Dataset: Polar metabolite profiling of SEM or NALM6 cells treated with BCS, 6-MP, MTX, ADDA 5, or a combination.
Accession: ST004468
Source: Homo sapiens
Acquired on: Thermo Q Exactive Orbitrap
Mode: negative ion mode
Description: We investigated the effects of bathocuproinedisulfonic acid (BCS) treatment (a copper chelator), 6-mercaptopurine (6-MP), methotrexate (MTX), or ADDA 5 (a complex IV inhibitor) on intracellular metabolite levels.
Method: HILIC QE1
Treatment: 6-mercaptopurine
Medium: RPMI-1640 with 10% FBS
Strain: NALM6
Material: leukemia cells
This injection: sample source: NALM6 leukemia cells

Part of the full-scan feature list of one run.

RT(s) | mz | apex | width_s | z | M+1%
507 | 358.091 | 1.9e6 | 5 | 1 | 15
507 | 550.119 | 1.5e6 | 8 | - | -
507 | 409.099 | 1.4e6 | 12 | 1 | 23
507 | 570.998 | 1.4e6 | 8 | 1 | 22
507 | 390.081 | 1.3e6 | 8 | - | -
507 | 317.032 | 1.3e6 | 5 | - | -
507 | 339.058 | 1.3e6 | 5 | - | -
507 | 255.063 | 1.3e6 | 4 | - | -
507 | 245.030 | 1.2e6 | 5 | - | -
507 | 278.999 | 1.2e6 | 5 | - | -
507 | 457.057 | 1.1e6 | 8 | - | -
507 | 382.965 | 1.1e6 | 5 | - | -
507 | 259.985 | 1.1e6 | 14 | - | -
507 | 222.044 | 1.1e6 | 7 | - | -
507 | 329.113 | 1.0e6 | 3 | - | -
507 | 265.057 | 1.0e6 | 8 | - | -
507 | 291.072 | 9.9e5 | 6 | - | -
507 | 426.938 | 9.7e5 | 10 | - | -
507 | 337.042 | 9.7e5 | 4 | - | -
507 | 489.070 | 8.7e5 | 5 | - | -
507 | 130.015 | 8.1e5 | 8 | - | -
507 | 231.051 | 7.9e5 | 8 | - | -
507 | 187.025 | 7.8e5 | 8 | - | -
507 | 534.959 | 7.6e5 | 8 | - | -
507 | 505.145 | 7.3e5 | 5 | 1 | 25
507 | 322.078 | 6.9e5 | 5 | - | -
507 | 338.073 | 6.8e5 | 8 | - | -
507 | 295.067 | 6.7e5 | 10 | - | -
507 | 139.004 | 6.7e5 | 16 | - | -
507 | 293.052 | 6.7e5 | 8 | - | -
507 | 535.028 | 6.5e5 | 5 | - | -
507 | 259.046 | 6.5e5 | 8 | - | -
507 | 230.067 | 6.1e5 | 4 | - | -
507 | 347.043 | 5.9e5 | 10 | - | -
507 | 477.070 | 5.9e5 | 8 | - | -
507 | 262.057 | 5.2e5 | 8 | - | -
507 | 229.959 | 5.2e5 | 5 | - | -
507 | 291.036 | 4.9e5 | 6 | - | -
507 | 239.068 | 4.6e5 | 6 | - | -
507 | 248.042 | 4.5e5 | 6 | - | -
507 | 361.048 | 4.4e5 | 5 | - | -
507 | 390.998 | 4.3e5 | 5 | - | -
507 | 248.078 | 4.2e5 | 13 | - | -
507 | 389.084 | 4.1e5 | 4 | - | -
507 | 414.069 | 4.0e5 | 6 | - | -
507 | 233.031 | 3.9e5 | 4 | - | -
507 | 361.023 | 3.8e5 | 8 | - | -
507 | 319.049 | 3.7e5 | 4 | - | -
507 | 465.070 | 3.7e5 | 5 | - | -
509 | 209.030 | 5.7e6 | 13 | - | -
509 | 165.041 | 5.3e6 | 18 | - | -
509 | 214.049 | 4.7e6 | 10 | - | -
509 | 182.059 | 4.5e6 | 10 | - | -
509 | 154.015 | 3.2e6 | 18 | - | -
509 | 393.049 | 3.1e6 | 7 | 1 | 14
509 | 106.996 | 2.9e6 | 11 | - | -
509 | 123.999 | 2.7e6 | 26 | - | -
509 | 168.043 | 1.9e6 | 14 | - | -
509 | 141.019 | 1.5e6 | 11 | - | -
509 | 138.986 | 1.4e6 | 13 | - | -
509 | 174.041 | 1.2e6 | 14 | - | -
509 | 185.987 | 1.1e6 | 10 | - | -
509 | 170.010 | 1.1e6 | 16 | - | -
509 | 392.065 | 1.0e6 | 4 | 1 | 34
509 | 152.989 | 9.5e5 | 35 | - | -
509 | 217.035 | 9.2e5 | 11 | - | -
509 | 382.025 | 8.5e5 | 4 | - | -
509 | 334.076 | 8.4e5 | 5 | - | -
509 | 125.024 | 8.3e5 | 18 | - | -
509 | 327.034 | 7.8e5 | 7 | - | -
509 | 389.034 | 7.8e5 | 5 | - | -
509 | 461.076 | 7.0e5 | 6 | - | -
509 | 229.036 | 5.9e5 | 4 | - | -
509 | 392.053 | 5.4e5 | 10 | - | -
509 | 136.033 | 5.3e5 | 18 | - | -
509 | 229.986 | 5.0e5 | 5 | - | -
509 | 349.019 | 4.8e5 | 6 | - | -
509 | 276.073 | 4.7e5 | 10 | - | -
509 | 313.998 | 4.7e5 | 5 | - | -
509 | 251.041 | 4.7e5 | 10 | - | -
509 | 315.082 | 4.4e5 | 6 | - | -
509 | 260.993 | 4.0e5 | 10 | - | -
509 | 552.125 | 3.8e5 | 5 | - | -
509 | 387.068 | 3.7e5 | 6 | - | -
509 | 453.089 | 3.7e5 | 5 | - | -
509 | 392.095 | 3.6e5 | 6 | - | -
511 | 142.999 | 5.5e6 | 13 | - | -
511 | 168.012 | 7.4e5 | 13 | - | -
511 | 167.989 | 5.5e5 | 14 | - | -
511 | 134.047 | 4.8e5 | 8 | - | -
512 | 396.999 | 5.2e6 | 3 | 1 | 16
512 | 169.992 | 4.8e6 | 42 | - | -
512 | 573.031 | 3.9e6 | 3 | 1 | 26
512 | 391.033 | 3.5e6 | 3 | 1 | 9
512 | 331.072 | 3.3e6 | 3 | - | -
512 | 323.062 | 3.0e6 | 7 | 1 | 10
512 | 229.976 | 3.0e6 | 8 | - | -
512 | 413.067 | 1.9e6 | 3 | - | -
512 | 168.028 | 1.7e6 | 11 | - | -
512 | 244.059 | 1.5e6 | 3 | - | -
